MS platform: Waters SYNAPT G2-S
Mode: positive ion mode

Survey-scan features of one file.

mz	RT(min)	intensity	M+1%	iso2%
344.985	0.33	5.1e2	-	-
282.048	0.33	4.4e2	-	-
752.249	0.33	4.2e2	-	-
1130.376	0.36	6.3e2	-	-
1059.337	0.40	4.1e2	-	-
687.219	0.43	1.8e3	29	-
528.523	0.48	3.9e2	-	-
688.217	0.52	8.3e2	-	-
705.142	0.52	3.9e2	-	-
257.229	0.55	4.3e2	-	-
277.102	0.62	4.4e2	-	-
927.230	0.71	4.3e2	-	-
761.244	0.74	1.7e3	-	-
516.553	0.74	7.2e2	-	-
357.067	0.74	3.9e2	-	-
1152.284	0.74	3.9e2	-	-
571.612	0.74	3.7e2	-	-
843.714	0.77	4.4e2	-	-
346.310	0.77	3.9e2	-	-
332.913	0.77	3.9e2	-	-
519.147	0.81	4.6e2	-	-
551.633	0.84	5.1e2	-	-
1001.246	0.84	3.9e2	-	-
948.313	0.84	3.8e2	-	-
1152.299	0.89	4.9e2	-	-
1058.329	0.93	4.1e2	-	-
360.958	0.96	4.0e2	-	-
225.202	0.96	3.7e2	-	-
836.267	0.99	6.9e2	61	-
614.184	0.99	5.0e2	-	-
707.149	1.06	4.6e2	-	-
301.074	1.06	4.0e2	-	-
149.016	1.06	3.9e2	-	-
187.186	1.06	3.7e2	-	-
258.276	1.12	8.2e2	-	-
732.161	1.12	7.6e2	-	-
308.931	1.12	6.2e2	-	-
176.869	1.15	1.1e3	-	-
415.044	1.15	3.7e2	-	-
693.200	1.18	5.4e2	-	-
285.334	1.18	4.9e2	-	-
539.246	1.18	3.8e2	-	-
845.726	1.25	3.8e2	-	-
144.920	1.28	2.6e3	-	-
613.205	1.40	5.0e2	-	-
160.895	1.44	2.4e3	-	-
542.578	1.44	6.9e2	-	-
984.323	1.47	4.8e2	-	-
332.406	1.50	7.4e3	-	-
202.175	1.50	4.4e2	-	-
355.070	1.56	1.7e3	-	-
688.218	1.56	1.0e3	-	-
358.296	1.59	7.5e3	24	-
1057.337	1.59	1.1e3	-	-
368.427	1.62	4.4e2	-	-
983.314	1.66	1.0e3	-	-
836.259	1.66	9.4e2	39	-
258.277	1.69	1.0e3	-	-
688.226	1.69	3.8e2	-	-
230.243	1.74	1.1e3	-	-
1130.344	1.74	4.0e2	-	-
372.313	1.78	1.0e6	27	3
335.219	1.78	1.8e4	-	-
438.302	1.78	5.6e3	-	-
386.329	1.78	5.5e3	-	-
423.331	1.78	4.0e3	-	-
980.324	1.78	6.9e2	-	-
344.280	1.81	7.4e5	20	2
366.262	1.81	2.3e4	21	-
307.186	1.81	1.4e4	-	-
285.203	1.81	8.7e3	-	-
382.237	1.81	5.7e3	-	-
323.161	1.81	2.3e3	-	-
183.168	1.81	7.6e2	-	-
344.984	1.81	4.1e2	-	-
344.996	1.81	4.0e2	-	-
227.218	1.84	2.2e3	-	-
245.229	1.88	5.0e2	-	-
488.518	2.00	4.2e2	-	-
1054.335	2.03	1.5e3	-	-
139.907	2.03	1.4e3	-	-
332.896	2.03	5.4e2	-	-
688.218	2.06	9.6e2	-	-
239.217	2.06	7.1e2	-	-
242.280	2.10	1.2e3	25	-
339.233	2.10	6.2e2	-	-
356.069	2.10	6.0e2	-	-
706.152	2.10	4.8e2	-	-
346.310	2.10	4.0e2	-	-
144.920	2.13	2.7e3	-	-
762.240	2.13	7.7e2	38	-
160.894	2.18	2.6e3	-	-
128.946	2.18	1.9e3	-	-
176.869	2.18	9.9e2	-	-
1131.360	2.18	8.0e2	-	-
1058.334	2.18	6.9e2	43	-
332.302	2.18	4.6e2	-	-
316.247	2.22	2.4e5	16	2
257.171	2.22	3.7e3	21	-
752.257	2.22	7.9e2	-	-
430.092	2.22	3.8e2	-	-
308.849	2.25	4.2e2	-	-
693.194	2.25	4.1e2	-	-
279.154	2.28	3.3e3	15	-
295.128	2.28	1.1e3	-	-
155.136	2.28	4.0e2	-	-
335.121	2.28	4.0e2	-	-
338.230	2.32	3.5e3	-	-
354.205	2.32	2.3e3	19	-
1128.360	2.32	9.8e2	-	-
282.047	2.32	4.4e2	-	-
732.158	2.32	4.3e2	-	-
772.263	2.32	3.9e2	-	-
1057.336	2.37	1.2e3	-	-
836.267	2.37	7.8e2	-	-
947.321	2.37	7.4e2	-	-
873.293	2.37	7.2e2	-	-
874.295	2.37	6.6e2	-	-
984.320	2.37	6.0e2	-	-
1021.347	2.37	4.1e2	-	-
781.172	2.37	4.0e2	-	-
611.198	2.41	3.9e3	-	-
123.933	2.41	6.6e2	-	-
107.959	2.41	3.7e2	-	-
516.550	2.44	7.5e2	-	-
1130.347	2.44	6.8e2	-	-
327.381	2.44	5.3e2	-	-
333.006	2.44	4.0e2	-	-
348.871	2.44	3.8e2	-	-
1129.361	2.47	1.2e3	-	-
1128.363	2.47	8.8e2	-	-
1054.349	2.47	6.7e2	-	-
835.265	2.50	1.4e3	-	-
460.481	2.54	5.5e2	-	-
218.133	2.59	8.7e2	-	-
780.173	2.59	5.9e2	-	-
570.614	2.59	4.3e2	-	-
614.200	2.63	4.9e2	-	-
707.149	2.63	4.1e2	-	-
400.345	2.66	2.4e4	23	4
438.303	2.66	5.9e2	-	-
146.918	2.66	3.8e2	-	-
1055.338	2.69	1.4e3	-	-
503.115	2.69	6.2e2	-	-
949.319	2.69	4.0e2	44	-
571.614	2.69	3.9e2	-	-
516.251	2.72	5.3e2	-	-
245.229	2.72	5.0e2	-	-
780.178	2.72	3.9e2	-	-
141.906	2.72	3.7e2	-	-
613.197	2.76	1.3e3	-	-
114.885	2.76	5.1e2	-	-
687.219	2.81	1.8e3	-	-
394.294	2.81	1.3e3	-	-
410.269	2.81	1.3e3	-	-
460.486	2.81	7.5e2	-	-
413.269	2.81	4.7e2	-	-
663.473	2.81	4.5e2	-	-
689.219	2.81	3.8e2	-	-
372.312	2.85	9.3e4	18	3
313.235	2.85	8.8e2	-	-
96.914	2.85	4.6e2	-	-
610.198	2.88	6.2e3	-	-
268.297	2.88	2.2e3	-	-
162.892	2.91	7.3e2	-	-
908.290	2.94	2.1e3	62	-
204.154	2.94	1.1e3	-	-
762.248	2.94	6.3e2	-	-
985.309	2.94	4.2e2	-	-
980.313	2.98	2.3e3	97	-
1130.361	2.98	1.1e3	-	-
348.326	2.98	7.3e2	-	-
429.094	2.98	7.0e2	-	-
715.182	2.98	4.6e2	-	-
505.112	2.98	3.9e2	-	-
382.235	3.03	5.6e2	-	-
139.995	3.03	4.7e2	-	-
551.650	3.03	3.8e2	-	-
344.279	3.07	1.1e5	19	2
285.203	3.07	1.5e3	-	-
366.263	3.07	1.4e3	-	-
307.186	3.07	1.2e3	-	-
323.160	3.07	5.5e2	-	-
357.068	3.07	4.4e2	-	-
536.175	3.10	2.2e3	-	-
139.907	3.10	1.5e3	-	-
400.346	3.10	4.4e2	-	-
281.048	3.13	1.4e3	-	-
698.236	3.13	4.9e2	-	-
983.317	3.16	1.1e3	59	-
158.006	3.16	4.0e2	-	-
538.173	3.22	9.5e2	-	-
128.110	3.22	3.9e2	-	-
310.197	3.25	1.7e3	28	-
326.172	3.25	1.1e3	-	-
267.095	3.25	4.8e2	-	-
781.172	3.25	3.8e2	-	-
288.214	3.29	1.8e5	14	2
251.121	3.29	1.6e3	-	-
1055.339	3.29	1.5e3	-	-
